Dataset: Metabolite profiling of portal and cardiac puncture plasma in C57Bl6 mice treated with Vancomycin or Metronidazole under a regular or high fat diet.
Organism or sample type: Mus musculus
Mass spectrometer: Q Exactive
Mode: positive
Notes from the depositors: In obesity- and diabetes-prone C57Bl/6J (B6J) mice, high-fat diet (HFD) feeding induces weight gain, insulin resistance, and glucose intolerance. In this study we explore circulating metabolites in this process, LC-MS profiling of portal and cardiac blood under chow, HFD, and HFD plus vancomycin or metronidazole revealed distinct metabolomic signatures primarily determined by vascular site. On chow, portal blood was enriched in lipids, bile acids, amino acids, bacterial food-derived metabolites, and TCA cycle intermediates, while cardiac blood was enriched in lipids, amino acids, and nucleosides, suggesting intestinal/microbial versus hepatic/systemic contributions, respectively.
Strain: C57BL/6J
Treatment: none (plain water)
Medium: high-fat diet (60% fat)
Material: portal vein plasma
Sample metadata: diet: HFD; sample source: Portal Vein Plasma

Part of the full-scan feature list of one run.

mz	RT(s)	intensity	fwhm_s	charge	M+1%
79.054	115	6.1e5	3	-	-
359.204	115	4.3e5	2	-	-
299.145	115	3.3e5	2	-	-
235.093	115	2.7e5	2	-	-
255.111	115	2.7e6	2	-	-
177.090	115	2.5e6	2	1	14
432.182	115	1.7e6	2	1	18
414.172	115	1.6e6	2	1	19
408.366	115	1.0e6	2	1	21
191.106	115	1.0e6	3	-	-
257.137	115	1.0e6	5	-	-
422.381	115	7.6e5	2	-	-
731.522	115	4.7e5	2	-	-
210.111	115	4.4e5	3	-	-
149.095	115	4.4e5	3	-	-
336.324	115	4.4e5	2	-	-
363.308	115	3.3e5	2	-	-
345.142	115	3.2e5	4	-	-
200.091	115	2.3e5	2	-	-
615.428	115	2.3e6	2	1	35
294.189	115	1.3e6	2	1	9
394.350	115	8.8e5	2	1	28
247.189	115	8.3e5	2	-	-
756.627	115	7.2e5	2	1	48
167.106	115	6.7e5	7	-	-
233.173	115	6.5e5	2	-	-
166.085	115	6.2e5	3	-	-
708.445	115	5.1e5	2	-	-
306.189	115	3.9e5	2	-	-
645.287	115	3.4e5	3	-	-
344.130	115	3.0e5	2	-	-
359.121	115	2.8e5	2	-	-
371.121	115	2.3e5	2	-	-
244.189	115	2.0e6	3	1	17
755.553	115	1.6e6	2	1	38
234.132	115	1.5e6	2	-	-
700.566	115	1.2e6	2	1	45
139.075	115	1.2e6	4	-	-
386.140	115	1.0e6	3	-	-
253.118	115	9.8e5	2	-	-
784.659	115	9.3e5	2	1	51
380.334	115	9.1e5	2	1	27
738.528	115	8.6e5	2	1	39
263.147	115	8.4e5	2	-	-
280.173	115	8.0e5	2	-	-
363.217	115	6.5e5	2	-	-
205.106	115	6.0e5	2	-	-
452.392	115	5.6e5	2	-	-
391.281	115	5.5e5	5	-	-
462.264	115	4.6e5	2	1	24
175.147	115	4.5e5	2	-	-
215.163	115	4.3e5	2	-	-
466.407	115	3.9e5	2	-	-
346.146	115	3.6e5	2	-	-
613.260	115	3.2e5	4	-	-
235.152	115	3.1e5	2	-	-
407.276	115	3.0e5	3	-	-
229.178	115	2.9e5	2	-	-
716.561	115	2.8e5	2	-	-
159.942	115	2.8e5	2	-	-
783.584	115	2.6e5	2	-	-
167.019	115	2.3e5	2	-	-
266.158	115	2.3e5	2	-	-
400.157	115	2.2e5	1	-	-
301.116	116	2.1e6	3	1	18
333.142	116	1.7e6	2	1	21
76.272	116	1.5e6	2	-	-
289.162	116	1.5e6	2	1	21
220.117	116	1.3e6	2	-	-
203.090	116	1.1e6	4	-	-
211.168	116	1.0e6	2	-	-
357.276	116	8.4e5	2	1	30
302.230	116	6.9e5	2	-	-
424.360	116	6.8e5	2	-	-
559.170	116	6.8e5	2	1	45
782.644	116	6.2e5	1	1	51
438.376	116	6.2e5	2	-	-
370.059	116	6.1e5	2	-	-
683.128	116	5.0e5	4	1	48
410.324	116	4.9e5	2	-	-
342.064	116	4.9e5	3	-	-
358.109	116	4.4e5	2	-	-
212.163	116	4.0e5	2	-	-
287.194	116	3.5e5	3	-	-
482.402	116	3.1e5	2	-	-
181.025	116	3.0e5	3	-	-
197.153	116	3.0e5	2	-	-
770.644	116	2.8e5	1	-	-
347.158	116	2.7e5	3	-	-
673.280	116	2.6e5	2	-	-
300.287	116	2.5e5	2	-	-
496.418	116	2.0e5	2	-	-
182.080	116	2.0e5	2	-	-
766.557	116	1.9e5	2	-	-
583.251	116	1.9e5	2	-	-
668.453	116	1.2e6	2	1	32
361.137	116	1.1e6	2	1	22
173.116	116	1.0e6	5	-	-
76.271	116	8.7e5	2	-	-
256.225	116	7.4e5	2	-	-
193.158	116	7.3e5	2	-	-
242.210	116	6.6e5	3	-	-
288.215	116	6.4e5	3	1	20
373.271	116	5.6e5	3	1	33
76.384	116	4.8e5	2	-	-
190.143	116	4.4e5	3	-	-
216.195	116	3.5e5	3	-	-
198.075	116	3.2e5	2	-	-
172.169	116	3.1e5	2	-	-
223.987	116	3.0e5	16	-	-
198.052	116	2.8e5	2	-	-
360.161	116	2.8e5	2	-	-
279.091	116	2.7e5	2	-	-
154.085	116	2.3e5	2	-	-
249.132	116	2.3e5	2	-	-
219.158	116	2.3e5	2	-	-
316.246	116	2.3e5	2	-	-
198.148	116	2.3e5	2	-	-
76.383	116	2.3e5	2	-	-
293.194	116	2.3e5	2	-	-
511.346	116	2.2e5	2	-	-
270.205	116	2.0e5	3	-	-
540.232	116	1.9e5	2	-	-
183.137	116	1.9e5	2	-	-
216.071	116	1.9e5	1	-	-
328.319	116	1.7e5	2	-	-
426.319	116	1.8e6	2	1	30
163.132	116	1.3e6	23	-	-
200.164	116	2.7e5	2	-	-
179.142	116	2.7e5	2	-	-
496.270	116	2.6e5	2	-	-
150.091	116	2.6e5	2	-	-
375.152	116	2.6e5	3	-	-
187.132	116	2.1e5	2	-	-
143.106	116	1.9e5	3	-	-
169.121	116	1.9e5	5	-	-
387.143	116	1.8e5	1	-	-
133.100	116	1.7e5	1	-	-
71.085	117	1.2e6	3	-	-
246.058	117	8.7e5	2	1	15
417.182	117	5.0e5	3	-	-
304.298	117	4.8e5	5	-	-
216.158	117	4.4e5	3	-	-
258.058	117	2.6e5	2	-	-
242.173	117	2.6e5	3	-	-
468.387	117	2.5e5	2	-	-
184.132	117	2.3e5	3	-	-
132.101	117	2.2e5	2	-	-
227.182	117	1.9e5	2	-	-
230.046	117	1.7e5	2	-	-
83.060	117	1.1e6	4	-	-
347.219	117	8.6e5	2	1	29
274.199	117	4.4e5	4	-	-
355.260	117	3.6e5	2	-	-
256.189	117	3.4e5	3	-	-
131.533	117	2.7e5	4	-	-
152.070	117	2.7e5	4	-	-
344.225	117	2.6e5	14	-	-
115.075	117	2.2e5	5	-	-
111.020	117	2.1e5	3	-	-
207.158	117	1.5e6	5	-	-
682.121	117	8.7e5	3	-	-
131.106	117	2.5e5	3	-	-
202.143	117	2.1e5	3	-	-
105.090	117	5.1e5	4	-	-
261.131	117	3.9e5	4	-	-
332.329	117	3.9e5	5	1	26
684.118	117	3.4e5	3	-	-
646.144	117	2.4e5	2	-	-
222.057	117	1.9e5	4	-	-
645.137	117	1.8e5	3	-	-
140.106	118	4.1e5	13	-	-
224.184	118	2.5e5	5	-	-
130.049	118	1.9e5	5	-	-
283.173	118	4.3e5	8	-	-
269.184	118	3.9e5	5	-	-
262.178	118	3.2e5	5	1	20
133.085	118	2.2e5	9	-	-
203.127	118	1.8e5	4	-	-
190.070	118	1.8e5	5	-	-
232.074	118	2.3e6	8	1	12
274.076	118	1.9e6	9	1	9
369.349	118	1.2e6	18	-	-
244.062	118	7.9e5	6	1	11
286.210	118	5.3e5	4	-	-
87.080	118	5.2e5	4	-	-
232.068	118	3.9e5	6	-	-
145.060	118	2.6e5	3	-	-
231.061	118	2.2e5	4	-	-
182.019	119	2.1e5	4	-	-
463.853	119	2.6e5	3	-	-
461.855	119	2.3e5	3	-	-
231.059	119	2.2e5	7	-	-
189.069	119	1.2e6	6	-	-
157.043	119	3.5e5	5	-	-
231.083	119	2.2e5	4	-	-
231.081	119	1.8e5	5	-	-
130.158	119	1.7e5	5	-	-
174.050	119	5.2e5	11	-	-
709.067	120	6.3e5	8	-	-
338.048	120	1.2e6	10	-	-
340.045	120	9.8e5	9	-	-
448.048	120	5.2e5	9	-	-
276.128	120	1.7e5	9	-	-
713.061	121	1.5e6	8	1	10
444.054	121	7.5e5	9	-	-
717.055	121	6.2e5	9	1	10
300.199	121	5.7e5	17	-	-
217.055	121	5.1e5	12	-	-
285.045	121	4.6e5	8	-	-
342.042	121	3.9e5	8	-	-
177.043	121	3.8e5	7	-	-
287.042	121	2.7e5	9	-	-
450.045	121	2.1e5	8	-	-
395.045	121	1.8e5	8	-	-
711.064	121	1.1e6	9	1	12
446.051	121	8.4e5	9	-	-
499.054	121	6.8e5	9	-	-
497.057	121	5.6e5	8	-	-
501.051	121	4.7e5	9	-	-
393.048	121	3.7e5	7	-	-
391.051	121	3.5e5	8	-	-
442.057	121	2.9e5	9	-	-
283.048	121	2.8e5	9	-	-
503.048	121	2.5e5	8	-	-
495.060	121	1.9e5	7	-	-
102.127	121	9.0e5	4	1	8
179.040	121	3.5e5	9	-	-
171.185	121	3.1e5	14	-	-
143.154	121	2.3e5	11	-	-
336.051	121	6.1e5	10	-	-
256.174	121	5.1e5	19	-	-
233.156	121	2.4e5	8	-	-
320.241	122	2.0e5	11	-	-
167.153	122	2.3e5	9	-	-
139.122	123	2.4e5	9	-	-
232.153	123	1.6e6	8	-	-
370.352	123	3.3e5	19	-	-
460.266	123	3.2e5	9	-	-
350.251	123	1.8e5	9	-	-
130.060	124	4.7e5	18	-	-
85.039	124	2.2e5	17	-	-
184.985	124	1.8e5	12	-	-
240.179	126	2.0e5	13	-	-
86.096	126	3.0e5	12	-	-
251.184	127	1.9e5	17	-	-
250.986	132	2.8e5	18	-	-
624.442	132	3.2e5	6	1	42
225.998	133	1.2e6	6	1	10
206.101	133	1.7e5	8	-	-
189.075	134	2.3e5	7	-	-
333.188	135	7.8e5	6	1	21
144.981	135	7.1e5	1	-	-
146.980	135	3.0e5	1	-	-
350.215	136	2.4e5	6	-	-
371.121	136	4.3e5	5	-	-
417.183	136	2.9e5	12	1	25
195.076	137	2.7e5	6	-	-
253.118	137	2.4e5	4	1	19
389.151	138	4.1e5	7	1	22
291.178	138	9.6e5	4	1	16
248.148	138	4.8e5	3	1	14
336.236	138	3.2e5	4	1	18
313.160	138	3.2e5	4	1	24
286.093	138	2.7e5	11	-	-
151.075	138	2.3e6	3	1	9
334.145	138	4.2e5	5	1	15
150.091	138	2.8e5	2	-	-
380.334	138	2.8e5	2	1	31
177.090	138	2.7e5	3	-	-
172.169	138	2.3e5	2	-	-
344.093	138	2.0e5	3	-	-
256.225	138	1.0e6	2	1	18
315.132	138	9.8e5	2	1	17
205.106	138	7.5e5	3	1	12
190.143	138	4.6e5	2	-	-
173.116	139	2.2e6	2	1	10
211.168	139	1.9e6	2	1	16
155.106	139	1.6e6	2	1	9
193.158	139	1.5e6	2	1	19
137.095	139	5.9e5	3	-	-
241.142	139	5.7e5	3	1	18
261.131	139	4.9e5	3	1	12
95.085	139	3.7e5	2	-	-
167.106	139	3.6e5	3	-	-
258.204	139	3.2e5	2	-	-
232.189	139	2.1e5	2	-	-
375.152	139	1.9e5	2	-	-
227.088	139	1.9e5	3	-	-
391.147	139	1.8e5	3	-	-
229.179	139	1.7e5	2	-	-
273.252	139	1.6e6	2	1	18
175.147	139	7.8e5	2	1	14
197.153	139	7.2e5	2	1	15
559.170	139	6.2e5	2	1	31
166.085	139	5.7e5	2	-	-
386.140	139	5.4e5	2	1	17
179.142	139	5.2e5	2	-	-
217.161	139	4.1e5	5	-	-
250.176	139	3.5e5	2	-	-
161.132	139	2.8e5	2	-	-
645.287	139	2.8e5	2	1	48
185.030	139	2.5e5	5	-	-
109.101	139	2.4e5	2	-	-
357.276	139	2.4e5	2	-	-
119.085	139	2.1e5	2	-	-
278.158	139	2.0e5	5	-	-
540.231	139	2.0e5	3	1	45
115.075	139	1.9e5	3	-	-
360.161	139	1.8e5	2	-	-
386.225	139	1.7e5	2	-	-
215.163	139	1.7e5	2	-	-
116.106	139	1.7e5	5	-	-
153.090	139	1.3e6	2	1	12
246.058	139	6.2e5	2	1	11
87.080	139	5.9e5	3	-	-
224.184	139	5.2e5	3	-	-
259.236	139	4.8e5	2	1	18
211.132	139	3.4e5	5	-	-
466.407	139	3.1e5	2	1	29
358.109	139	2.7e5	2	-	-
191.127	139	2.1e5	3	-	-
97.064	139	1.8e5	6	-	-
246.168	139	1.8e5	4	-	-
200.164	139	7.8e5	2	1	13
105.090	139	6.0e5	2	-	-
346.146	139	5.6e5	2	1	12
452.392	139	5.1e5	2	1	26
377.168	139	2.4e5	2	-	-
218.153	139	1.8e5	2	-	-
279.091	140	4.5e5	2	1	31
159.101	140	4.2e5	4	-	-
131.106	140	3.7e5	3	-	-
145.060	140	3.1e5	4	-	-
73.064	140	2.4e5	3	-	-
333.142	140	2.4e6	5	-	-
253.053	140	8.2e5	3	1	8
232.068	140	7.7e5	3	-	-
230.174	140	6.9e5	3	1	16
212.163	140	5.3e5	3	1	11
370.059	140	4.7e5	3	-	-
438.376	140	3.8e5	4	1	37
289.246	140	3.7e5	2	-	-
189.063	140	3.4e5	4	-	-
263.147	140	3.0e5	4	-	-
182.019	140	2.4e5	4	-	-
249.031	140	5.6e5	3	1	16
424.360	140	4.2e5	3	-	-
308.204	140	2.0e5	5	-	-
276.128	141	3.2e5	4	-	-
244.225	141	3.0e5	2	-	-
210.111	141	2.4e5	5	-	-
139.075	141	7.4e5	3	1	11
223.987	141	4.1e5	59	-	-
186.148	141	3.7e5	5	-	-
499.054	141	2.1e5	54	-	-
174.050	141	9.8e5	8	-	-
342.064	141	7.7e5	4	1	13
149.026	141	2.7e5	8	-	-
171.050	141	2.0e5	8	-	-
408.275	142	2.8e5	7	1	28
191.106	142	7.0e5	3	1	11
102.091	142	5.3e5	4	-	-
212.091	142	3.2e5	7	-	-
169.133	142	1.8e5	4	-	-
198.148	142	4.2e5	6	1	15
128.045	142	4.1e5	8	-	-
203.076	142	6.7e5	7	1	8
242.210	143	8.1e5	6	-	-
302.230	143	5.7e5	6	-	-
217.055	143	1.0e6	8	1	8
216.158	143	9.3e5	6	-	-
361.137	143	1.3e6	11	1	20
171.148	144	1.6e6	5	1	9
172.132	144	1.4e6	5	1	10
305.157	144	2.2e5	10	-	-
270.205	144	1.8e5	5	-	-
288.215	145	9.9e5	6	1	16
184.132	145	5.3e5	8	-	-
137.070	145	2.2e5	6	-	-
144.981	146	1.1e6	1	-	-
146.980	146	6.4e5	1	-	-
202.143	146	6.0e5	9	-	-
288.198	148	1.0e6	17	1	12
391.281	148	4.8e5	10	-	-
682.121	148	3.2e5	8	-	-
269.184	148	2.9e5	21	-	-
683.128	148	2.6e5	7	-	-
370.352	148	2.1e5	30	-	-
426.318	148	5.7e5	8	1	28
216.194	149	1.5e6	7	1	12
332.252	149	5.7e5	18	1	18
373.271	149	3.4e5	8	-	-
272.184	149	2.0e5	14	-	-
274.199	149	8.6e5	8	-	-
256.189	150	2.2e5	8	1	17
158.117	150	1.7e5	13	-	-
132.101	150	2.3e6	17	-	-
170.117	150	7.7e5	10	1	12
114.029	151	1.9e5	13	-	-
